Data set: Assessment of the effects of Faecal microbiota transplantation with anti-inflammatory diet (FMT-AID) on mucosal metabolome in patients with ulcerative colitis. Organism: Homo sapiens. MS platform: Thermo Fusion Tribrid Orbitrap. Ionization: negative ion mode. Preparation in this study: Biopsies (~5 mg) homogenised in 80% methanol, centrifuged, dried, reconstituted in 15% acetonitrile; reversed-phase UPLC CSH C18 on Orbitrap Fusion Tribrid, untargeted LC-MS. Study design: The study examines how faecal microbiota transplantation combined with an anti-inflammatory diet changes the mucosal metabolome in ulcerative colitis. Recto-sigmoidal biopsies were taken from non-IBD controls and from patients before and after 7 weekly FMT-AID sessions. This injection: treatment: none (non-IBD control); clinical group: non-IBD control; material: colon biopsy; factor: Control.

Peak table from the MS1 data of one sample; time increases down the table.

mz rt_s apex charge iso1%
159.9792 232 1.9e4 - -
445.0076 232 1.7e4 - -
877.2954 232 1.7e4 - -
235.9330 232 1.6e4 - -
283.9029 232 1.6e4 - -
432.0171 232 1.5e4 - -
191.9361 232 1.5e4 - -
178.9489 232 1.3e4 - -
158.9085 232 1.3e4 - -
252.8804 232 1.3e4 - -
348.0433 234 2.7e5 1 15
414.0436 234 1.2e5 - -
441.9701 234 1.7e4 - -
509.0931 234 1.7e4 - -
444.0332 234 1.4e4 - -
347.0528 236 2.3e4 - -
403.0489 237 2.1e5 - -
325.0326 237 1.9e5 - -
413.0052 237 1.4e5 - -
468.1116 237 1.2e5 - -
352.0517 237 9.8e4 - -
182.0459 237 9.8e4 - -
397.0320 237 9.8e4 - -
441.0927 237 8.5e4 - -
614.1377 237 6.7e4 - -
464.0988 237 5.6e4 - -
351.0354 237 5.4e4 - -
461.9787 237 4.7e4 - -
406.9919 237 4.2e4 - -
317.0996 237 4.2e4 - -
401.9678 237 3.8e4 - -
405.1157 237 3.8e4 - -
387.0238 237 3.1e4 - -
293.0705 237 2.5e4 - -
336.0589 237 2.5e4 - -
417.0004 237 2.3e4 - -
267.0826 239 2.4e5 - -
615.1220 239 1.7e5 1 20
365.0417 239 1.7e5 1 13
267.0841 239 1.7e5 - -
366.9993 239 1.5e5 - -
588.0670 239 1.5e5 1 29
385.0101 239 1.4e5 - -
598.1511 239 1.3e5 - -
673.1976 239 1.3e5 - -
635.0809 239 1.1e5 - -
633.1338 239 9.3e4 - -
625.1248 239 9.1e4 - -
267.0624 239 8.6e4 - -
313.0796 239 7.6e4 - -
267.0594 239 6.7e4 - -
357.1059 239 5.9e4 - -
267.0866 239 5.6e4 - -
415.0049 239 5.6e4 - -
66.7682 239 5.0e4 - -
343.0901 239 4.8e4 - -
66.7688 239 4.1e4 - -
619.1079 239 3.7e4 - -
593.1143 239 3.6e4 - -
591.1108 239 3.6e4 - -
410.0012 239 3.1e4 - -
381.0668 239 2.9e4 - -
482.1304 239 2.5e4 - -
331.0670 239 2.3e4 - -
399.0256 239 2.2e4 - -
656.0543 239 2.0e4 - -
408.0022 239 1.8e4 - -
349.0560 239 1.7e4 - -
596.1720 241 3.0e5 - -
328.0904 241 2.6e5 - -
586.1431 241 2.0e5 - -
572.1483 241 1.7e5 1 21
283.0820 241 7.6e4 - -
630.1329 241 7.1e4 1 28
613.1622 241 6.6e4 - -
588.1394 241 5.3e4 - -
380.0519 241 3.8e4 - -
381.0547 241 3.7e4 - -
150.0421 241 3.6e4 - -
640.1359 241 3.0e4 - -
318.0615 243 1.8e5 - -
345.0806 243 1.1e5 - -
399.1164 243 1.0e5 - -
235.0825 243 6.9e4 - -
427.0076 243 6.7e4 - -
380.0621 243 5.6e4 - -
400.0207 243 3.4e4 - -
340.0433 243 3.3e4 - -
418.0600 243 3.1e4 - -
147.0662 243 2.4e4 - -
412.0432 243 2.1e4 - -
610.1266 243 2.0e4 - -
326.0361 243 2.0e4 - -
547.1204 244 1.3e5 - -
199.0223 244 5.4e4 - -
465.0196 244 2.1e4 - -
444.1378 246 2.0e5 - -
490.1434 246 1.2e5 - -
240.0514 246 4.4e4 - -
142.0508 246 3.4e4 - -
390.0982 246 2.7e4 - -
418.0303 246 2.3e4 - -
251.1040 246 1.9e4 - -
440.0217 246 1.5e4 - -
313.0396 248 1.6e5 - -
207.0774 248 7.7e4 - -
190.0508 248 6.2e4 - -
419.9883 248 5.8e4 - -
649.0690 248 5.7e4 - -
418.9799 248 5.5e4 - -
410.0320 248 4.8e4 - -
372.9741 248 4.3e4 - -
275.0652 248 3.4e4 - -
241.8826 248 2.9e4 - -
163.0610 248 2.4e4 - -
313.5417 248 2.4e4 - -
441.9703 248 2.3e4 - -
418.0960 248 2.0e4 - -
408.1530 248 1.9e4 - -
294.1097 248 1.5e4 - -
453.0761 250 6.2e4 - -
307.0340 250 3.5e4 - -
260.0234 250 3.4e4 - -
440.9618 250 3.0e4 - -
320.8865 250 1.8e4 - -
391.9008 250 1.6e4 - -
296.9995 250 1.6e4 - -
248.9037 250 1.5e4 - -
668.1109 250 1.5e4 - -
492.1226 251 2.3e5 - -
565.1019 251 9.1e4 - -
363.0541 251 8.8e4 - -
488.1099 251 8.0e4 - -
487.0857 251 7.5e4 - -
527.1041 251 7.2e4 - -
529.0522 251 7.0e4 - -
369.1306 251 2.8e4 - -
205.0353 251 2.5e4 - -
404.9989 251 2.2e4 - -
110.0246 251 1.7e4 - -
158.8929 251 1.4e4 - -
251.0787 253 1.9e5 - -
547.0629 253 6.6e4 - -
574.0495 253 3.1e4 - -
472.2529 253 2.4e4 - -
351.1316 253 2.2e4 - -
199.8994 253 1.6e4 - -
394.8911 253 1.5e4 - -
355.2354 253 1.5e4 - -
369.0221 255 2.0e5 1 11
129.9362 255 1.6e5 - -
315.0837 255 7.9e4 - -
197.9023 255 5.2e4 - -
241.8921 255 4.8e4 - -
373.1004 255 4.7e4 - -
465.1743 255 3.9e4 - -
320.0728 255 3.7e4 - -
242.8518 255 2.3e4 - -
430.0383 255 1.7e4 - -
137.0354 255 1.7e4 - -
142.9960 255 1.7e4 - -
347.0277 255 1.7e4 - -
420.8413 255 1.6e4 - -
240.9029 255 1.6e4 - -
170.8706 255 1.5e4 - -
430.9927 255 1.5e4 - -
173.0454 255 1.4e4 - -
240.8712 255 1.4e4 - -
447.1196 257 2.1e5 1 15
142.9137 257 1.2e5 - -
192.9287 257 7.9e4 - -
157.9007 257 7.4e4 - -
229.8742 257 6.7e4 - -
257.8193 257 6.6e4 - -
183.8482 257 6.4e4 - -
278.8285 257 5.6e4 - -
335.8913 257 5.4e4 - -
261.8512 257 5.0e4 - -
280.8256 257 4.3e4 - -
227.8943 257 4.2e4 - -
446.9655 257 4.1e4 - -
265.8511 257 4.1e4 - -
353.8963 257 4.0e4 - -
591.1796 257 3.7e4 - -
437.0096 257 3.6e4 - -
146.9232 257 3.4e4 - -
143.9326 257 3.2e4 - -
415.0277 257 3.1e4 - -
196.8849 257 2.7e4 - -
238.8749 257 2.4e4 - -
228.8459 257 2.4e4 - -
375.8782 257 2.2e4 - -
259.8162 257 2.1e4 - -
236.8860 257 2.1e4 - -
265.1195 257 1.9e4 - -
218.8171 257 1.7e4 - -
309.8797 257 1.7e4 - -
165.8942 257 1.7e4 - -
309.8566 257 1.7e4 - -
187.9037 257 1.6e4 - -
